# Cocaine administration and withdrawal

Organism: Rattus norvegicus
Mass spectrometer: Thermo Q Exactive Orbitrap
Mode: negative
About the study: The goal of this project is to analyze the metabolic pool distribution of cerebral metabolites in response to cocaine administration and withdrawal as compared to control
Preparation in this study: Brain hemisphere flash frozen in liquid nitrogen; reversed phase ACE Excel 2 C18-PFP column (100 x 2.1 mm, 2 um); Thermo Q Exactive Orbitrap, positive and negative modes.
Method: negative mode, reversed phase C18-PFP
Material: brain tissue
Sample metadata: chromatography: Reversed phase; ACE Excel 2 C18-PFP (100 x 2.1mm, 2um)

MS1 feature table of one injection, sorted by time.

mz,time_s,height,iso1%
373.3,236,9.3e3,-
483.2,236,8.0e3,43
692.5,236,7.1e3,48
592.5,236,6.5e3,-
111.0,236,5.6e3,-
436.2,236,1.0e4,23
586.1,236,6.8e3,-
680.1,237,1.3e4,18
411.3,237,6.6e3,42
690.4,237,5.8e3,-
680.3,237,1.9e4,12
980.7,237,1.7e4,59
907.4,237,9.8e3,-
849.7,237,9.7e3,-
637.0,237,8.2e3,28
787.2,238,2.2e4,28
629.7,238,1.8e4,-
265.1,238,1.5e4,19
991.8,238,7.4e3,-
213.1,238,5.7e3,-
731.0,238,1.9e4,-
834.2,238,1.7e4,-
975.3,238,1.4e4,-
669.6,238,1.1e4,-
584.6,238,7.9e3,-
274.2,239,1.3e4,32
242.2,239,1.2e4,26
896.5,239,8.6e3,-
444.3,240,1.2e4,29
298.2,240,1.1e4,-
833.8,240,6.0e3,-
862.8,240,1.7e4,28
647.0,240,9.5e3,-
350.3,240,6.2e3,-
225.2,240,5.8e3,-
282.2,241,7.9e3,-
806.8,241,7.1e3,-
309.2,241,6.1e3,-
850.9,241,5.5e3,-
697.7,242,2.2e4,-
883.5,242,1.6e4,75
766.4,242,1.3e4,-
313.1,242,8.5e3,33
973.8,242,7.9e3,-
940.7,242,1.2e4,37
791.6,242,9.4e3,-
781.5,242,7.6e3,-
939.8,242,7.3e3,-
574.6,242,5.5e3,-
332.1,243,2.2e4,18
442.2,243,1.2e4,23
780.9,243,1.1e4,-
794.4,243,7.7e3,-
415.3,243,6.1e3,-
795.1,243,5.9e3,-
805.5,243,5.5e3,-
831.5,243,8.8e3,-
987.3,243,5.7e3,-
215.1,243,5.6e3,-
805.8,243,5.6e3,-
204.1,244,7.5e3,-
469.3,244,5.3e3,-
845.3,244,2.6e4,-
776.9,244,1.1e4,20
253.1,244,8.8e3,27
227.3,244,7.2e3,-
792.5,244,5.8e3,-
827.6,245,2.4e4,-
155.2,245,1.4e4,-
145.0,245,1.1e4,-
410.2,245,1.3e4,-
271.2,246,1.6e4,-
983.9,246,8.1e3,96
637.1,246,7.3e3,47
593.0,246,1.2e4,-
615.0,246,1.0e4,-
984.5,246,6.1e3,54
321.2,247,1.4e4,14
614.7,247,9.9e3,-
399.3,247,5.3e3,-
531.3,247,3.4e4,32
143.1,247,1.9e4,18
763.1,247,5.9e3,-
444.3,248,3.2e4,-
958.8,248,9.1e3,15
973.6,248,5.6e3,-
901.5,248,5.5e3,42
594.3,248,3.1e4,26
906.2,248,2.1e4,63
838.9,248,2.1e4,15
296.7,248,2.0e4,-
141.0,248,1.1e4,-
616.3,248,1.1e4,24
679.7,248,9.9e3,43
840.4,248,9.2e3,-
294.1,248,8.3e3,-
442.3,248,7.4e3,-
305.2,248,6.6e3,-
870.0,248,3.4e4,46
906.5,248,2.4e4,55
819.4,248,1.1e4,33
680.1,248,1.0e4,-
890.6,248,6.2e3,76
495.4,249,8.4e3,34
197.1,249,6.5e3,-
410.3,249,2.8e4,32
463.3,249,5.8e3,-
253.1,250,7.0e3,-
495.0,250,5.4e3,-
466.3,250,1.1e4,-
502.3,250,8.2e3,-
250.7,251,1.3e4,-
524.2,251,5.4e3,-
791.2,251,1.4e4,-
314.2,251,6.6e3,-
589.3,251,6.1e3,59
484.5,251,5.7e3,43
528.4,252,6.5e3,-
235.2,252,5.4e3,-
471.4,252,3.7e4,27
493.3,252,1.0e4,35
257.2,252,8.6e3,-
385.1,253,2.4e4,22
338.3,253,5.3e3,-
446.3,253,3.6e4,27
495.3,253,9.2e3,-
355.2,253,6.8e3,-
297.2,253,6.5e3,28
871.9,254,2.8e4,43
307.2,254,7.0e3,-
809.4,254,7.1e3,-
653.6,254,6.4e3,-
436.4,254,6.3e3,-
206.6,254,5.7e3,-
886.7,254,5.7e3,-
720.2,255,9.1e3,20
310.2,255,6.2e3,-
434.2,255,7.4e3,-
401.2,255,7.1e3,-
413.3,255,7.1e3,-
603.4,256,8.4e3,-
431.3,257,1.2e4,35
365.0,257,6.5e3,-
269.2,258,5.9e3,-
549.4,259,3.6e4,33
923.5,259,7.3e3,77
347.3,259,7.0e3,-
571.4,259,6.6e3,56
299.2,259,9.7e3,27
471.4,259,1.2e4,-
404.3,259,7.7e3,37
811.2,259,7.0e3,20
314.1,260,1.3e4,-
487.3,260,1.1e4,43
410.3,260,1.2e4,-
467.3,260,8.6e3,-
397.2,260,8.4e3,32
423.3,261,3.2e4,28
445.3,261,1.3e4,-
414.3,261,1.1e4,-
227.2,261,9.9e3,-
211.2,261,7.1e3,-
360.2,261,6.3e3,-
342.1,261,8.4e3,-
745.0,262,1.3e4,-
351.3,262,1.1e4,-
252.1,262,1.0e4,-
334.7,262,6.9e3,-
345.2,262,5.7e3,-
242.1,262,1.4e4,-
226.2,262,1.2e4,-
206.2,263,1.1e4,-
847.2,263,5.8e3,-
229.1,263,1.4e4,-
228.4,263,5.6e3,-
413.3,264,1.2e4,-
496.8,264,7.0e3,-
142.2,264,3.6e4,-
413.1,264,1.6e4,-
390.9,264,1.4e4,31
331.2,265,2.3e4,21
297.3,265,1.2e4,25
346.1,265,1.2e4,-
295.2,265,6.0e3,-
350.3,266,5.5e3,-
955.2,266,1.6e4,-
311.3,266,9.4e3,-
808.8,267,1.0e4,-
188.2,267,9.1e3,-
304.1,267,1.3e4,21
970.7,267,1.2e4,45
187.1,267,1.1e4,-
809.2,267,6.7e3,-
973.0,267,5.7e3,-
493.3,267,2.3e4,-
235.1,267,2.0e4,28
466.3,267,9.7e3,-
621.2,267,7.8e3,-
598.8,267,6.8e3,-
515.4,267,6.4e3,-
239.1,268,7.7e3,-
875.8,268,6.0e3,-
355.2,268,9.0e3,-
338.3,268,5.3e3,-
943.7,269,2.3e4,29
955.5,269,9.6e3,-
356.9,269,6.2e3,-
954.5,269,6.0e3,-
945.3,269,5.9e3,-
235.3,271,3.1e4,-
515.3,271,2.6e4,38
598.9,271,1.4e4,36
528.4,271,1.2e4,37
621.2,271,8.8e3,27
908.5,271,8.4e3,-
264.0,271,7.9e3,-
550.4,271,5.4e3,-
424.3,272,1.9e4,43
356.5,272,9.2e3,30
691.2,272,6.1e3,-
392.4,272,6.0e3,-
355.3,272,2.3e4,-
166.1,272,1.5e4,-
367.2,272,1.2e4,24
461.2,272,7.4e3,-
440.1,272,6.1e3,-
466.3,272,6.0e3,-
439.1,272,5.7e3,-
544.5,272,5.6e3,41
268.1,272,5.3e3,-
444.3,273,2.0e4,30
438.3,273,5.4e3,-
341.1,273,2.2e4,17
607.5,273,7.5e3,-
436.3,273,7.0e3,-
329.2,273,6.7e3,-
211.1,274,1.8e4,23
761.5,274,1.3e4,-
174.2,274,6.9e3,-
264.3,274,5.4e3,-
951.9,274,1.0e4,34
215.2,275,1.6e4,-
403.3,275,2.8e4,30
307.2,275,1.8e4,22
950.7,275,9.8e3,-
425.4,275,9.6e3,29
508.8,275,6.7e3,-
338.2,276,8.7e3,-
446.3,277,7.4e3,-
262.1,277,1.3e4,-
278.2,277,1.2e4,22
388.3,277,6.8e3,-
419.0,277,6.7e3,-
485.0,277,6.2e3,-
269.1,277,5.9e3,-
558.1,277,5.8e3,-
474.4,277,9.0e3,38
621.5,278,2.8e4,54
452.2,278,1.2e4,-
424.3,278,1.1e4,-
334.8,278,8.1e3,-
297.2,278,6.3e3,-
727.0,278,5.6e3,-
504.7,278,8.3e3,-
366.2,278,7.4e3,-
310.4,278,6.5e3,-
587.1,279,2.1e4,53
609.4,279,2.1e4,-
398.9,279,1.3e4,-
221.2,279,9.8e3,-
505.2,279,8.2e3,-
463.4,279,8.1e3,-
586.2,279,8.0e3,-
421.2,279,6.3e3,-
759.2,279,6.1e3,36
651.3,279,6.8e3,42
299.2,280,2.6e4,19
689.3,280,1.0e4,39
375.2,280,6.8e3,-
627.1,280,6.1e3,58
606.3,280,5.6e3,-
453.2,280,5.3e3,-
416.9,280,2.8e4,27
439.2,280,2.0e4,-
667.4,280,1.0e4,44
545.3,280,7.6e3,-
795.2,280,7.3e3,-
628.8,280,6.5e3,-
391.2,280,5.8e3,-
831.4,280,5.3e3,-
444.2,280,5.3e3,-
373.2,281,5.6e3,-
593.2,281,8.1e3,44
416.4,281,6.0e3,-
364.2,283,2.8e4,22
167.0,283,1.1e4,-
492.2,283,5.8e3,-
272.4,283,7.8e3,-
357.2,284,2.0e4,-
487.7,284,1.1e4,-
271.3,284,8.1e3,-
339.3,284,7.9e3,-
315.2,284,7.9e3,-
441.2,284,7.3e3,-
301.2,284,1.1e4,-
206.9,284,6.2e3,-
395.3,284,5.7e3,-
250.8,285,1.2e4,-
370.5,285,7.3e3,-
401.0,286,7.9e3,-
279.3,286,1.8e4,-
425.2,287,1.7e4,28
281.2,287,1.4e4,31
213.1,287,1.3e4,14
303.1,287,1.3e4,26
356.2,287,1.1e4,-
356.8,287,1.0e4,-
193.1,287,7.7e3,-
440.5,287,7.7e3,-
340.4,287,5.9e3,-
287.0,287,5.3e3,-
319.3,287,5.9e3,-
362.9,288,2.3e4,-
355.2,288,1.3e4,-
228.2,288,6.8e3,-
359.3,288,3.6e4,20
227.2,288,1.8e4,-
348.0,288,1.4e4,-
502.3,288,8.5e3,51
362.4,288,6.5e3,-
374.3,289,3.7e4,28
350.1,289,6.4e3,-
505.9,289,2.4e4,27
209.2,289,9.4e3,21
527.6,289,9.2e3,-
477.3,289,5.5e3,-
317.2,290,9.2e3,-
880.1,290,8.2e3,-
405.3,290,1.4e4,38
427.3,290,5.3e3,-
345.5,290,3.0e4,22
344.6,290,2.5e4,-
343.6,290,1.9e4,-
341.4,290,9.8e3,-
327.2,290,9.3e3,-
366.4,290,5.6e3,-
342.5,291,1.1e4,-
452.4,291,5.8e3,-
330.4,291,5.6e3,-
857.1,291,2.2e4,-
861.6,291,1.3e4,-
250.6,291,1.1e4,-
505.4,291,9.2e3,-
217.1,291,5.8e3,-
525.6,291,5.7e3,-
388.2,291,5.7e3,-
335.2,292,3.6e4,27
337.3,292,3.1e4,19
693.5,292,1.8e4,43
419.1,292,1.7e4,35
441.3,292,1.5e4,37
524.7,292,1.0e4,-
239.2,292,1.0e4,-
391.0,292,8.1e3,-
418.5,292,6.9e3,-
287.2,293,2.4e4,-
383.2,293,1.0e4,-
348.2,293,9.6e3,-
180.2,293,6.2e3,-
402.2,293,5.4e3,-
481.0,293,1.3e4,33
357.3,293,9.8e3,-
477.4,293,9.0e3,-
228.5,293,8.9e3,-
395.2,293,8.9e3,-
394.3,293,8.8e3,-
358.3,293,6.2e3,-
229.1,294,2.6e4,15
491.3,294,1.1e4,46
298.3,294,7.3e3,-
437.1,294,5.9e3,-
537.0,294,5.7e3,-
236.1,294,2.6e4,25
380.1,294,1.8e4,-
379.1,294,1.2e4,-
307.1,294,1.1e4,-
520.4,294,1.0e4,-
374.3,294,8.8e3,-
452.7,294,8.3e3,-
346.8,294,7.6e3,-
681.2,294,6.8e3,48
235.1,294,6.6e3,-
326.0,294,6.2e3,-
223.1,294,6.0e3,-
903.0,294,5.8e3,-
186.2,294,5.8e3,-
303.1,294,5.5e3,-
187.3,294,1.9e4,-
195.2,294,1.4e4,-
391.0,294,1.1e4,-
